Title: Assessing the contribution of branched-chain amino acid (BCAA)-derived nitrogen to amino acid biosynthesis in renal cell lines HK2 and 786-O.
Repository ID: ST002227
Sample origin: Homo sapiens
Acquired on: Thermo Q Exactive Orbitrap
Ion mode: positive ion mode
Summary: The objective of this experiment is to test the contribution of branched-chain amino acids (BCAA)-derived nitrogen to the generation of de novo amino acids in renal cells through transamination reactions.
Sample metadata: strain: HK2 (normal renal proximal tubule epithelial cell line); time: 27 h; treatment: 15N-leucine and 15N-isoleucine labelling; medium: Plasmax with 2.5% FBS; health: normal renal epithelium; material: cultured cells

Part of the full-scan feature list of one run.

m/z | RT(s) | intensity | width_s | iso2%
162.058 | 157 | 2.3e7 | 5 | 5
239.138 | 157 | 1.4e7 | 6 | 1
219.079 | 157 | 1.2e7 | 5 | 5
123.096 | 157 | 1.1e7 | 6 | 4
148.042 | 157 | 7.7e6 | 6 | 4
205.063 | 157 | 7.6e6 | 5 | 4
261.120 | 157 | 7.1e6 | 5 | -
124.086 | 157 | 5.8e6 | 6 | 6
123.055 | 157 | 4.8e6 | 6 | -
298.096 | 157 | 4.1e6 | 6 | 4
413.149 | 157 | 2.6e6 | 4 | -
229.060 | 157 | 2.6e6 | 5 | -
184.090 | 157 | 2.5e6 | 6 | -
355.062 | 157 | 2.4e6 | 5 | -
83.060 | 157 | 2.4e6 | 128 | -
207.078 | 157 | 2.1e6 | 5 | -
158.153 | 157 | 2.0e6 | 6 | -
109.058 | 157 | 1.8e6 | 6 | -
270.154 | 157 | 1.8e6 | 5 | -
253.127 | 157 | 1.6e6 | 5 | -
314.180 | 157 | 1.6e6 | 5 | -
229.154 | 157 | 1.6e6 | 5 | -
167.086 | 157 | 1.3e6 | 6 | -
122.096 | 157 | 1.3e6 | 6 | -
204.122 | 157 | 1.3e6 | 6 | -
192.068 | 157 | 1.2e6 | 5 | -
332.330 | 159 | 9.6e6 | 14 | 3
101.071 | 159 | 3.6e6 | 9 | -
271.074 | 159 | 3.5e6 | 6 | 5
209.101 | 159 | 2.2e6 | 6 | -
342.372 | 159 | 1.3e6 | 13 | -
118.086 | 160 | 7.1e6 | 9 | -
246.169 | 160 | 3.6e6 | 8 | -
234.076 | 161 | 2.8e6 | 41 | -
104.070 | 166 | 4.1e6 | 16 | -
304.299 | 170 | 1.5e7 | 21 | 3
220.117 | 173 | 1.0e8 | 17 | 1
232.153 | 173 | 8.5e7 | 10 | 1
242.099 | 173 | 2.1e7 | 17 | 1
202.107 | 173 | 1.7e6 | 17 | -
191.048 | 173 | 1.7e6 | 17 | 5
124.086 | 174 | 2.2e6 | 10 | -
83.060 | 180 | 2.1e6 | 30 | -
100.112 | 180 | 1.2e6 | 22 | -
104.070 | 182 | 4.6e6 | 47 | -
114.091 | 182 | 2.2e6 | 32 | -
111.066 | 182 | 1.7e6 | 43 | -
245.094 | 183 | 1.6e6 | 17 | 5
268.103 | 188 | 1.9e6 | 12 | -
124.086 | 192 | 1.9e6 | 26 | -
84.044 | 197 | 1.2e6 | 21 | -
114.066 | 201 | 1.0e8 | 5 | -
124.086 | 202 | 2.1e6 | 22 | -
100.112 | 204 | 1.2e6 | 27 | -
218.138 | 205 | 3.7e7 | 14 | 1
83.060 | 205 | 2.1e6 | 5 | -
128.953 | 205 | 1.3e6 | 125 | -
227.124 | 206 | 1.1e7 | 10 | -
249.106 | 206 | 1.3e6 | 10 | -
114.066 | 208 | 1.8e8 | 9 | -
115.069 | 208 | 7.5e6 | 12 | -
136.048 | 208 | 7.4e6 | 15 | -
115.063 | 208 | 1.8e6 | 10 | -
101.071 | 208 | 1.7e6 | 63 | -
84.044 | 212 | 1.3e6 | 14 | -
210.133 | 214 | 3.3e6 | 16 | -
189.073 | 215 | 2.7e6 | 12 | -
84.044 | 215 | 1.3e6 | 9 | -
121.084 | 217 | 1.2e6 | 6 | -
114.091 | 218 | 2.2e6 | 35 | -
166.086 | 219 | 4.1e7 | 13 | -
120.080 | 219 | 1.6e7 | 13 | -
194.084 | 219 | 3.5e6 | 79 | -
171.112 | 226 | 5.6e6 | 111 | -
144.982 | 227 | 8.1e6 | 54 | -
104.070 | 232 | 4.8e6 | 31 | -
132.101 | 232 | 1.2e6 | 8 | -
118.086 | 234 | 3.9e6 | 8 | -
84.044 | 237 | 1.3e6 | 24 | -
132.101 | 240 | 4.7e6 | 8 | -
124.086 | 242 | 2.0e6 | 28 | -
114.066 | 244 | 2.4e6 | 17 | -
114.091 | 244 | 2.1e6 | 7 | -
141.113 | 246 | 1.3e6 | 169 | -
86.096 | 248 | 2.1e6 | 5 | -
204.111 | 248 | 1.3e6 | 17 | -
163.072 | 250 | 1.4e6 | 5 | -
133.098 | 252 | 2.6e7 | 14 | -
83.060 | 252 | 2.3e6 | 11 | -
87.093 | 253 | 2.8e6 | 17 | -
86.096 | 253 | 2.4e6 | 13 | -
101.071 | 253 | 1.8e6 | 24 | -
134.102 | 253 | 1.7e6 | 17 | -
84.044 | 253 | 1.4e6 | 14 | -
162.075 | 255 | 1.2e7 | 17 | 2
204.122 | 258 | 2.8e8 | 21 | 1
163.072 | 258 | 2.2e6 | 14 | -
118.081 | 258 | 1.5e6 | 8 | -
130.049 | 259 | 1.6e6 | 18 | -
118.086 | 263 | 5.1e8 | 8 | -
